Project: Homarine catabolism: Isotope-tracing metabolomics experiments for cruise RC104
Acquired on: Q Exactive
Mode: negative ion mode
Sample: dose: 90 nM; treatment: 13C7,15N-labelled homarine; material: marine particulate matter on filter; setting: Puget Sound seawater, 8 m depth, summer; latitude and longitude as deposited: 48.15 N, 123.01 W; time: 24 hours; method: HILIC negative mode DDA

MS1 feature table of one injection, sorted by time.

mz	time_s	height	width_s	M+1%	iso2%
216.0885	444	1.7e4	22	-	-
113.0345	444	1.7e4	28	-	-
225.0886	444	1.7e4	12	-	-
139.0502	444	1.7e4	13	-	-
96.9762	445	6.0e4	6	-	-
61.0360	445	2.9e4	24	-	-
61.0163	445	2.8e4	20	-	-
129.9586	445	1.5e4	12	-	-
105.9882	446	6.8e4	155	-	-
207.9445	446	2.1e4	21	-	-
145.0510	447	1.0e5	5	-	-
131.0352	447	7.8e4	9	-	-
107.0432	447	6.9e4	17	-	-
199.0096	447	6.6e4	23	-	-
188.9387	447	5.9e4	65	-	-
222.9143	447	2.8e4	34	-	-
134.0713	447	2.5e4	16	-	-
244.9055	447	1.7e4	48	-	-
119.0603	447	1.7e4	36	-	-
141.0003	449	7.9e4	86	-	-
156.9422	449	4.5e4	37	-	-
262.9074	449	1.5e4	18	-	-
204.9126	450	2.8e4	58	-	-
121.0283	450	2.8e4	17	-	-
294.9035	450	1.4e4	28	-	-
155.0816	451	5.7e4	17	-	-
117.0546	451	1.7e4	38	-	-
272.0185	451	1.6e4	51	-	-
96.9761	453	5.8e4	5	-	-
228.9315	453	3.8e4	58	-	-
212.1324	453	3.5e4	37	-	-
61.0125	453	1.4e4	21	-	-
122.9664	454	7.8e4	82	-	-
105.9347	454	3.8e4	42	-	-
61.0361	454	3.6e4	15	-	-
159.0666	454	1.9e4	8	-	-
61.1149	456	7.6e4	13	-	-
136.8620	456	1.6e4	11	-	-
131.0833	457	2.4e4	20	-	-
119.0158	457	1.6e4	13	-	-
